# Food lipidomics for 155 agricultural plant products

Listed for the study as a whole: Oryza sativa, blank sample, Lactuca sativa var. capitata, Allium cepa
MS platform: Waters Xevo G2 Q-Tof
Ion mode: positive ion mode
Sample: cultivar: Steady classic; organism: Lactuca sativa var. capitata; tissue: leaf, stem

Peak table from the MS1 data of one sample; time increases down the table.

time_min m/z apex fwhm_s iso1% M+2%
9.02 170.1221 6.6e2 2 - -
9.02 882.6243 6.1e2 3 - -
9.02 689.5044 5.0e2 2 - -
9.02 697.4876 3.5e2 2 - -
9.03 903.8374 1.3e3 2 - -
9.03 563.5446 5.2e2 5 - -
9.03 392.2847 4.6e2 2 - -
9.03 191.1845 3.4e2 3 - -
9.03 692.5133 3.2e2 2 - -
9.04 694.6449 9.3e2 3 - -
9.04 733.6613 3.8e2 6 - -
9.04 905.8111 3.6e2 2 - -
9.04 129.1036 3.4e2 5 - -
9.04 691.5247 3.3e2 3 - -
9.04 928.8370 1.3e3 5 - -
9.04 147.9310 1.2e3 14 - -
9.04 1023.8918 7.4e2 2 - -
9.04 682.6459 5.6e2 2 - -
9.04 718.5327 5.3e2 1 - -
9.04 880.6156 3.9e2 2 - -
9.04 327.3069 3.0e2 4 - -
9.04 643.6376 7.9e2 3 - -
9.04 688.4952 5.7e2 3 - -
9.04 764.7558 4.6e2 2 - -
9.04 631.6331 4.6e2 2 - -
9.04 716.5062 4.1e2 3 - -
9.05 1023.9055 9.6e2 2 - -
9.05 758.5587 5.4e2 2 - -
9.05 395.3537 5.0e2 2 - -
9.05 170.1282 1.1e3 3 - -
9.05 712.4917 1.0e3 5 - -
9.05 190.9570 1.0e3 3 - -
9.05 881.6257 8.2e2 2 - -
9.05 782.5737 4.3e2 4 - -
9.05 904.8271 3.6e2 2 - -
9.05 690.6970 3.2e2 2 - -
9.06 872.5808 9.7e2 14 - -
9.06 691.4959 6.7e2 3 - -
9.06 706.6487 5.9e2 8 - -
9.06 756.5361 4.0e2 2 - -
9.06 191.1791 4.0e2 3 - -
9.06 111.0913 3.7e2 4 - -
9.06 907.5232 3.0e2 3 - -
9.07 714.4885 1.6e3 1 - -
9.07 188.9545 8.8e2 3 - -
9.07 791.7297 8.0e2 2 - -
9.07 149.0203 7.4e2 1 - -
9.07 537.4411 7.4e2 10 - -
9.07 392.2793 4.3e2 2 - -
9.07 864.8042 4.1e2 5 - -
9.07 1024.8882 4.1e2 3 - -
9.07 871.5748 1.1e3 1 - -
9.07 715.5041 7.8e2 2 - -
9.07 279.1530 3.0e2 4 - -
9.08 149.0233 6.0e2 2 - -
9.08 782.5496 4.0e2 2 - -
9.08 930.8403 7.2e2 5 45 -
9.08 631.6565 6.2e2 1 - -
9.08 831.7838 4.7e2 2 - -
9.08 716.5212 4.2e2 1 - -
9.08 697.4884 3.6e2 2 - -
9.08 673.4708 3.4e2 3 - -
9.08 759.5616 3.4e2 2 - -
9.09 1022.8951 1.2e3 2 - -
9.09 410.3893 9.8e2 3 - -
9.09 664.7010 4.1e2 3 - -
9.09 535.4292 3.9e2 2 - -
9.09 643.6478 3.5e2 2 - -
9.10 715.5126 6.6e2 1 - -
9.10 873.5853 5.0e2 1 - -
9.10 693.6407 7.4e2 2 - -
9.10 994.8544 4.5e2 2 - -
9.10 1064.9188 4.2e2 2 - -
9.10 395.3642 3.1e2 3 - -
9.11 903.8258 4.6e2 1 - -
9.11 708.6649 3.1e2 2 - -
9.11 784.5848 3.1e2 3 - -
9.11 930.8655 6.4e2 3 - -
9.11 893.5344 5.0e2 1 - -
9.11 711.4530 3.3e2 2 - -
9.11 149.0204 7.0e2 2 - -
9.11 169.1338 5.3e2 8 - -
9.11 707.6469 4.4e2 1 - -
9.11 673.4817 4.1e2 6 - -
9.11 125.1078 3.9e2 6 - -
9.12 690.5009 8.4e2 2 - -
9.12 188.9602 8.5e2 3 - -
9.13 149.9307 1.3e3 9 - -
9.13 830.7920 8.9e2 4 - -
9.13 893.5452 8.5e2 1 - -
9.13 190.9565 7.0e2 5 - -
9.13 869.8073 8.8e2 4 82 -
9.13 870.8295 6.6e2 6 - -
9.13 758.5646 5.7e2 2 - -
9.13 171.1487 3.2e2 8 - -
9.14 149.0247 6.2e2 2 - -
9.14 716.5157 6.0e2 7 20 -
9.14 688.5055 4.1e2 4 - -
9.14 780.5548 3.6e2 2 - -
9.14 1023.9013 3.4e2 2 - -
9.14 1033.8621 3.4e2 1 54 -
9.14 631.6450 3.3e2 1 - -
9.14 536.4188 5.9e2 2 - -
9.14 1021.9111 5.4e2 2 - -
9.14 662.6674 5.1e2 1 - -
9.14 873.5678 4.8e2 1 - -
9.14 717.4476 4.6e2 3 - -
9.14 674.4555 3.3e2 2 - -
9.15 872.5453 5.4e2 3 - -
9.15 790.7457 3.2e2 2 - -
9.15 892.5339 3.2e2 7 - -
9.15 855.7999 1.5e3 4 38 -
9.15 842.7481 5.5e2 1 - -
9.15 871.8258 4.4e2 4 - -
9.15 697.4683 3.6e2 3 - -
9.16 149.0210 5.0e2 4 - -
9.16 1070.7361 4.0e2 4 - -
9.16 870.7928 3.9e2 6 - -
9.16 151.1231 3.3e2 6 - -
9.16 808.5403 3.2e2 2 - -
9.16 1067.7587 3.0e2 3 - -
9.16 1020.8930 1.2e3 2 45 -
9.16 712.4878 8.3e2 3 - -
9.16 895.8162 4.3e2 3 - -
9.16 1069.7308 3.5e2 7 - -
9.17 714.5010 1.2e3 10 - -
9.17 842.7815 4.5e2 3 - -
9.17 1067.7329 4.4e2 5 - -
9.17 693.4521 3.9e2 4 - -
9.17 889.7711 3.2e2 3 - -
9.18 1033.8786 1.4e3 1 - -
9.18 1019.8937 1.0e3 4 - -
9.18 712.5063 6.1e2 4 - -
9.18 279.1636 4.2e2 5 - -
9.18 1094.9550 4.1e2 3 - -
9.18 689.4882 4.0e2 2 - -
9.18 879.0599 3.8e2 4 - -
9.18 680.6352 6.5e2 3 - -
9.18 688.4889 5.5e2 6 - -
9.18 976.8205 3.9e2 3 - -
9.18 784.5748 3.6e2 6 - -
9.19 536.4409 1.3e3 4 - -
9.19 871.5668 1.2e3 5 - -
9.19 1022.8852 9.7e2 5 28 -
9.19 832.7295 8.1e2 3 - -
9.19 1048.8911 4.9e2 4 - -
9.20 758.5703 9.8e2 5 - -
9.20 1082.7251 6.0e2 4 - -
9.20 383.3699 5.0e2 4 - -
9.20 1006.8703 4.6e2 4 - -
9.20 183.1479 3.8e2 3 - -
9.21 1035.8874 1.5e3 7 30 -
9.21 1020.8809 8.5e2 5 - -
9.22 872.5673 6.9e2 3 - -
9.22 693.6304 4.3e2 6 - -
9.22 649.6642 3.3e2 4 - -
9.23 1081.7194 9.5e2 5 - -
9.23 537.4465 5.9e2 6 - -
9.23 997.8336 4.4e2 6 - -
9.24 747.6081 1.4e3 8 63 -
9.24 893.5489 6.6e2 4 - -
9.24 1023.8969 6.1e2 2 - -
9.24 997.7927 4.4e2 7 - -
9.24 749.6257 3.9e2 4 - -
9.25 893.5235 5.9e2 5 - -
9.25 852.8064 3.5e2 6 - -
9.26 716.5112 5.0e2 4 - -
9.27 995.8507 1.4e3 6 - -
9.27 432.3515 1.1e3 3 - -
9.27 383.3587 4.8e2 4 - -
9.27 890.8105 3.9e2 3 - -
9.27 1082.6999 3.6e2 7 - -
9.27 879.8157 3.4e2 6 - -
9.28 712.4911 1.1e3 4 37 -
9.28 1083.7149 1.0e3 6 - -
9.28 980.8589 9.6e2 3 46 -
9.28 707.6516 4.5e2 3 - -
9.28 759.5732 4.1e2 2 - -
9.28 978.8910 3.4e2 3 - -
9.28 1050.9116 3.0e2 6 - -
9.29 638.6818 1.4e3 4 52 11
9.29 954.8500 1.2e3 6 73 -
9.29 778.7418 8.2e2 4 - -
9.29 631.6208 4.3e2 2 - -
9.29 392.2802 3.4e2 6 - -
9.29 1122.9280 3.4e2 4 - -
9.29 784.5894 3.9e2 7 - -
9.29 207.1584 3.1e2 6 - -
9.30 688.4984 7.3e2 8 - -
9.30 395.3768 3.9e2 9 - -
9.30 279.1577 3.6e2 10 - -
9.30 780.5464 3.3e2 3 - -
9.31 395.3663 4.2e2 9 - -
9.31 890.7906 3.6e2 4 - -
9.32 697.4868 3.9e2 9 - -
9.32 129.0988 3.3e2 6 - -
9.33 872.5861 7.0e2 5 - -
9.33 893.5504 5.5e2 2 - -
9.33 782.5736 4.7e2 12 67 -
9.33 878.8310 4.4e2 8 - -
